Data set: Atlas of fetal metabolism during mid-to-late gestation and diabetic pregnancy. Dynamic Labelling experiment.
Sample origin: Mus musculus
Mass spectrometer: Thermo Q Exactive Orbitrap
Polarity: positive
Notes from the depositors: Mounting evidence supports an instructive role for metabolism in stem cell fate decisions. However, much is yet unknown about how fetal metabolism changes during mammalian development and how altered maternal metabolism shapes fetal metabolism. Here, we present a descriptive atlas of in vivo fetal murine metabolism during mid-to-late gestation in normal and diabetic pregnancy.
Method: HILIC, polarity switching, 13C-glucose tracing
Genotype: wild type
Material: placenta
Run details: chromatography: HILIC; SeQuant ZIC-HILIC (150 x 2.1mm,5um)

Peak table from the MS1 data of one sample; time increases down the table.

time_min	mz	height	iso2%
9.60	428.0781	2.6e4	-
9.60	732.7093	2.3e4	-
9.60	732.2908	2.0e4	-
9.60	799.2287	1.9e4	-
9.60	810.3224	1.8e4	-
9.60	810.5965	1.8e4	-
9.60	743.2139	1.6e4	-
9.60	878.5477	1.6e4	-
9.60	260.0524	1.5e4	-
9.60	265.0076	1.4e4	-
9.60	976.0527	1.3e4	-
9.60	878.8494	1.3e4	-
9.60	743.0456	1.2e4	-
9.60	891.5547	1.2e4	-
9.60	116.1071	1.1e4	-
9.60	159.0399	9.7e3	-
9.60	212.0722	8.1e3	-
9.60	590.1073	7.1e3	-
9.65	426.9901	5.3e4	-
9.65	706.3676	4.3e4	-
9.65	732.4584	3.9e4	-
9.65	366.0957	3.3e4	-
9.65	706.5105	3.2e4	-
9.65	611.0247	2.8e4	-
9.65	618.4475	2.3e4	-
9.65	810.6862	2.1e4	-
9.65	810.5046	2.0e4	-
9.65	506.0974	1.8e4	-
9.65	386.2307	1.7e4	-
9.65	247.0934	1.7e4	-
9.65	810.4123	1.6e4	-
9.65	878.7496	1.6e4	-
9.65	892.2875	1.4e4	-
9.65	810.7770	1.4e4	-
9.65	318.1766	1.2e4	-
9.65	676.1153	1.2e4	-
9.65	823.4261	1.2e4	-
9.65	870.3048	1.2e4	-
9.65	706.6537	1.1e4	-
9.65	130.1226	1.0e4	-
9.65	988.5107	9.7e3	-
9.65	158.1174	9.2e3	-
9.65	810.9586	8.8e3	-
9.65	290.0717	6.6e3	-
9.70	617.9465	9.2e4	-
9.70	618.0722	8.5e4	-
9.70	617.8214	7.2e4	-
9.70	618.1975	6.5e4	-
9.70	706.2244	5.6e4	-
9.70	705.9378	4.9e4	-
9.70	152.0565	4.6e4	-
9.70	176.0373	2.2e4	-
9.70	538.0818	1.8e4	-
9.70	798.6805	1.7e4	-
9.70	743.1290	1.6e4	-
9.70	112.1089	1.5e4	-
9.70	405.1604	1.4e4	-
9.70	359.0839	1.4e4	-
9.70	319.1129	1.3e4	-
9.70	988.1114	1.2e4	-
9.70	988.3123	1.1e4	-
9.70	706.7966	8.6e3	-
9.70	891.7560	8.4e3	-
9.70	319.1606	7.8e3	-
9.70	206.0553	7.1e3	-
9.70	353.1134	5.3e3	-
9.76	706.0806	5.7e4	-
9.76	199.0322	5.3e4	-
9.76	221.1490	4.8e4	-
9.76	375.1135	4.1e4	-
9.76	617.6962	2.8e4	-
9.76	386.0462	2.7e4	-
9.76	83.0860	2.2e4	-
9.76	823.5925	1.7e4	-
9.76	231.0107	1.6e4	-
9.76	133.0588	1.4e4	-
9.76	823.9264	1.2e4	-
9.76	362.1180	1.1e4	-
9.76	402.0549	1.1e4	-
9.76	99.0444	1.1e4	-
9.76	404.0943	1.1e4	-
9.76	302.9922	8.4e3	-
9.76	402.9766	6.2e3	-
9.76	108.0447	4.6e3	-
9.81	109.0286	3.2e4	-
9.81	278.0629	2.1e4	-
9.81	449.0758	1.8e4	-
9.81	494.1051	1.8e4	-
9.81	521.0654	1.5e4	-
9.81	484.2751	1.5e4	-
9.81	543.0473	1.5e4	-
9.81	334.1236	1.4e4	-
9.81	341.0946	1.0e4	-
9.81	286.0282	1.0e4	-
9.81	596.1856	1.0e4	-
9.81	212.1143	8.0e3	-
9.87	243.0735	9.6e4	-
9.87	290.1451	7.3e4	-
9.87	207.0051	6.7e4	-
9.87	262.1389	5.9e4	-
9.87	305.0001	4.4e4	-
9.87	145.0970	3.1e4	-
9.87	360.9952	2.2e4	-
9.87	298.9922	2.1e4	-
9.87	140.0105	2.0e4	-
9.87	289.0382	1.4e4	-
9.87	219.1337	1.0e4	-
9.87	596.0598	8.3e3	-
9.92	206.1517	9.7e4	-
9.92	664.7835	8.7e4	-
9.92	744.0804	8.2e4	-
9.92	265.0554	3.1e4	-
9.92	372.5437	1.6e4	-
9.92	270.0578	1.3e4	-
9.92	829.2804	1.2e4	-
9.92	112.1090	1.2e4	-
9.92	752.1294	1.1e4	-
9.92	333.0574	8.8e3	-
9.92	681.3534	8.3e3	-
9.92	260.0758	6.7e3	-
9.98	140.9945	6.9e4	-
9.98	851.2611	2.7e4	-
9.98	204.1472	2.6e4	-
9.98	733.0825	2.2e4	-
9.98	320.1081	1.7e4	-
9.98	846.3061	1.6e4	-
9.98	394.0904	1.6e4	-
9.98	299.0844	1.5e4	-
9.98	158.1286	1.2e4	-
9.98	641.9501	9.3e3	-
9.98	124.0586	9.0e3	-
9.98	211.9922	7.1e3	-
9.98	139.1228	5.5e3	-
10.04	263.0868	6.1e4	-
10.04	327.0788	6.0e4	-
10.04	230.9636	3.8e4	-
10.04	305.0971	3.3e4	-
10.04	164.9298	2.8e4	-
10.04	404.0241	2.7e4	-
10.04	733.2262	2.1e4	-
10.04	193.0942	1.8e4	-
10.04	732.9389	1.8e4	-
10.04	343.0527	1.4e4	-
10.04	641.5738	1.3e4	-
10.04	286.9587	1.2e4	-
10.04	264.9770	1.2e4	-
10.04	538.1661	1.1e4	-
10.04	252.9452	1.0e4	-
10.04	156.0289	1.0e4	-
10.04	426.0064	1.0e4	-
10.04	190.0101	9.3e3	-
10.04	733.6560	8.2e3	-
10.04	641.6989	7.6e3	-
10.04	300.8910	7.1e3	-
10.04	641.8239	7.0e3	-
10.04	133.0970	6.0e3	-
10.04	354.0351	4.9e3	-
10.04	433.3301	4.9e3	-
10.04	128.0342	4.7e3	-
10.10	301.1515	9.0e4	-
10.10	290.0974	4.3e4	-
10.10	220.9246	2.6e4	-
10.10	174.0395	2.5e4	-
10.10	733.3686	2.3e4	-
10.10	733.5117	1.1e4	-
10.10	103.0868	1.1e4	-
10.10	161.0553	1.1e4	-
10.10	186.2214	9.4e3	-
10.10	158.0447	8.4e3	-
10.10	124.9375	8.2e3	-
10.10	302.9165	7.3e3	-
10.10	331.1466	6.9e3	-
10.10	276.9201	5.6e3	-
10.16	142.9479	5.8e4	-
10.16	128.9534	3.2e4	-
10.16	116.0343	2.4e4	-
10.16	855.0964	1.2e4	-
10.16	329.0374	1.1e4	-
10.16	235.9927	9.6e3	-
10.16	315.1850	5.9e3	-
10.22	993.5046	7.9e4	-
10.22	827.7530	5.8e4	-
10.22	993.7045	5.8e4	-
10.22	313.0633	5.5e4	-
10.22	993.3039	4.6e4	-
10.22	134.0447	4.5e4	-
10.22	993.9050	3.9e4	-
10.22	993.1032	2.1e4	-
10.22	621.9431	2.1e4	-
10.22	164.1279	1.4e4	-
10.22	291.0815	1.4e4	-
10.22	280.9346	1.2e4	-
10.22	655.1669	1.1e4	-
10.22	831.7493	8.7e3	-
10.22	854.9279	8.5e3	-
10.22	318.9383	6.4e3	-
10.22	829.5854	6.4e3	-
10.22	124.1121	5.6e3	-
10.22	129.1022	5.1e3	-
10.27	710.5056	8.8e4	-
10.27	164.9203	7.3e4	-
10.27	621.8183	5.2e4	-
10.27	621.0664	4.7e4	-
10.27	340.0800	4.1e4	-
10.27	994.1060	3.1e4	-
10.27	198.9433	1.5e4	-
10.27	78.8967	1.3e4	-
10.27	78.8807	1.3e4	-
10.27	667.0805	1.2e4	-
10.27	619.0698	7.3e3	-
10.27	121.0760	4.7e3	-
10.33	293.0972	8.3e4	-
10.33	238.0375	6.7e4	-
10.33	590.0887	5.1e4	-
10.33	137.9830	2.3e4	-
10.33	860.5751	1.7e4	-
10.33	746.0967	1.6e4	-
10.33	612.0694	1.3e4	-
10.33	213.1228	9.3e3	-
10.33	228.2316	7.1e3	-
10.33	97.0651	7.0e3	-
10.38	355.0182	4.0e4	-
10.38	723.7852	3.6e4	-
10.38	724.2144	3.2e4	-
10.38	333.0854	2.9e4	-
10.38	212.0776	2.6e4	-
10.38	184.0899	2.4e4	-
10.38	860.7430	2.3e4	-
10.38	168.9894	2.3e4	-
10.38	724.3574	2.1e4	-
10.38	257.1488	1.8e4	-
10.38	228.1228	1.2e4	-
10.38	235.1643	1.2e4	-
10.38	78.8648	1.1e4	-
10.38	237.1954	1.1e4	-
10.38	371.0229	9.8e3	-
10.38	96.0892	9.5e3	-
10.38	396.1678	8.8e3	-
10.38	127.0865	7.6e3	-
10.38	117.0698	7.6e3	-
10.44	375.2230	7.3e4	-
10.44	298.5694	7.2e4	-
10.44	277.1023	5.9e4	-
10.44	259.0919	4.6e4	-
10.44	844.5824	4.1e4	-
10.44	723.9296	3.5e4	-
10.44	338.3407	3.4e4	-
10.44	824.2447	3.0e4	-
10.44	724.0713	2.8e4	-
10.44	353.2061	2.6e4	-
10.44	188.1754	2.0e4	-
10.44	234.1845	1.9e4	-
10.44	844.7494	1.8e4	-
10.44	548.0894	1.7e4	-
10.44	220.1325	1.6e4	-
10.44	290.2681	1.3e4	-
10.44	117.0659	1.2e4	-
10.44	147.0802	1.2e4	-
10.44	310.0862	1.1e4	-
10.44	192.1227	1.1e4	-
10.44	218.1100	9.8e3	-
10.44	100.0396	8.0e3	-
10.49	502.0014	8.1e4	-
10.49	275.5668	7.3e4	-
10.49	213.0939	7.0e4	-
10.49	279.0926	6.3e4	-
10.49	383.2166	6.2e4	-
10.49	365.2061	4.9e4	-
10.49	651.1142	4.7e4	-
10.49	269.5667	4.4e4	-
10.49	242.5617	3.9e4	-
10.49	194.1173	3.8e4	-
10.49	755.0891	3.6e4	-
10.49	313.1750	3.6e4	-
10.49	355.0736	3.5e4	-
10.49	831.0741	3.0e4	-
10.49	70.5705	2.9e4	-
10.49	487.2127	2.4e4	-
10.49	154.0860	2.3e4	-
10.49	83.0608	2.2e4	-
10.49	538.1252	2.2e4	-
10.49	153.2875	2.1e4	-
10.49	853.0556	1.9e4	-
10.49	126.0913	1.8e4	-
10.49	951.0232	1.8e4	-
10.49	712.2176	1.6e4	-
10.49	252.1438	1.5e4	-
10.49	612.1267	1.3e4	-
10.49	712.5042	1.1e4	-
10.49	617.8218	1.1e4	-
10.49	314.1461	1.1e4	-
10.49	156.1017	1.0e4	-
10.49	166.0860	9.3e3	-
10.49	119.0855	9.3e3	-
10.49	198.1235	9.0e3	-
10.49	222.1122	8.9e3	-
10.49	173.0919	8.4e3	-
10.49	168.0653	8.2e3	-
10.49	163.1156	7.9e3	-
10.49	94.0655	7.5e3	-
10.49	143.0814	7.4e3	-
10.49	329.0044	6.7e3	-
10.49	108.0810	6.6e3	-
10.55	88.0761	9.7e4	-
10.55	245.0763	9.1e4	-
10.55	212.1054	8.8e4	-
10.55	278.5719	8.4e4	-
10.55	613.1996	5.8e4	-
10.55	506.9569	5.4e4	-
10.55	218.1496	4.7e4	-
10.55	212.0812	4.3e4	-
10.55	205.1295	4.1e4	-
10.55	228.1953	3.3e4	-
10.55	193.1332	2.9e4	-
10.55	170.1173	2.4e4	-
10.55	669.0764	2.4e4	-
10.55	637.1142	1.4e4	-
10.55	369.0222	1.3e4	-
10.55	404.2496	1.3e4	-
10.55	172.0965	1.2e4	-
10.55	613.2388	1.1e4	-
10.55	153.1020	1.1e4	-
10.55	294.2057	9.3e3	-
10.55	190.0497	8.9e3	-
10.55	282.2785	8.6e3	-
10.55	196.0803	7.4e3	-
10.55	206.0891	7.1e3	-
10.55	239.1481	6.7e3	-
10.55	176.0916	6.4e3	-
10.60	657.1214	6.4e4	-
10.60	175.1439	6.1e4	-
10.60	177.1020	5.6e4	-
10.60	249.0711	5.5e4	-
10.60	190.1567	2.9e4	-
10.60	528.9387	2.0e4	-
10.60	112.1083	1.7e4	-
10.60	410.5681	1.4e4	-
10.60	157.1697	1.0e4	-
10.60	171.1378	9.2e3	-
10.60	155.0701	9.1e3	-
10.60	339.3442	8.7e3	-
10.60	246.1331	8.4e3	-
10.60	139.1228	6.0e3	-
10.66	315.0789	4.0e4	-
10.66	466.0124	3.3e4	-
10.66	388.1086	3.3e4	-
10.66	775.2099	2.5e4	-
10.66	338.0296	2.5e4	-
10.66	388.1885	2.0e4	-
10.66	144.1381	1.6e4	-
10.66	144.9928	8.4e3	-
10.66	349.1345	8.0e3	-
10.71	261.1204	1.5e4	-
10.71	164.0080	1.2e4	-
10.77	214.6465	5.6e4	-
10.77	400.1438	3.1e4	-
10.77	151.6253	3.0e4	-
10.77	664.1351	2.0e4	-
10.77	147.0286	2.0e4	-
10.77	193.0340	1.6e4	-
10.77	295.0588	1.2e4	-
10.77	146.1174	1.1e4	-
10.77	292.9814	1.0e4	-
10.77	663.1388	8.2e3	-
10.77	310.0079	6.4e3	-
10.82	483.9904	8.9e4	-
10.82	230.9897	7.9e4	-
10.82	369.2486	3.3e4	-
10.82	505.9725	3.0e4	-
10.82	210.0607	2.8e4	-
10.82	258.9795	2.8e4	-
10.82	185.1282	2.6e4	-
10.82	252.9713	2.5e4	-
10.82	562.1962	1.8e4	-
10.82	215.0050	1.6e4	-
10.82	215.0074	1.5e4	-
10.82	402.2257	1.4e4	-
10.82	451.0059	1.3e4	-
10.82	221.1489	1.2e4	-
10.82	175.0235	1.2e4	-
10.82	527.9544	1.2e4	-
10.82	642.1533	1.1e4	-
10.82	314.9630	1.0e4	-
10.82	132.9871	9.8e3	-
10.82	129.0182	9.7e3	-
10.82	154.9689	8.7e3	-
10.82	234.0713	8.2e3	-
10.82	280.9614	7.8e3	-
10.82	356.9558	7.6e3	-
10.82	114.1189	7.4e3	-
10.82	448.0847	7.2e3	-
10.82	266.1591	6.7e3	-
10.82	189.1232	5.9e3	-
10.82	274.9534	5.9e3	-
10.82	131.1623	5.5e3	-
10.82	131.0814	4.8e3	-
10.82	108.0446	4.2e3	-
10.87	207.1339	3.2e4	-
10.87	70.0658	2.2e4	-
10.87	152.0563	1.6e4	-
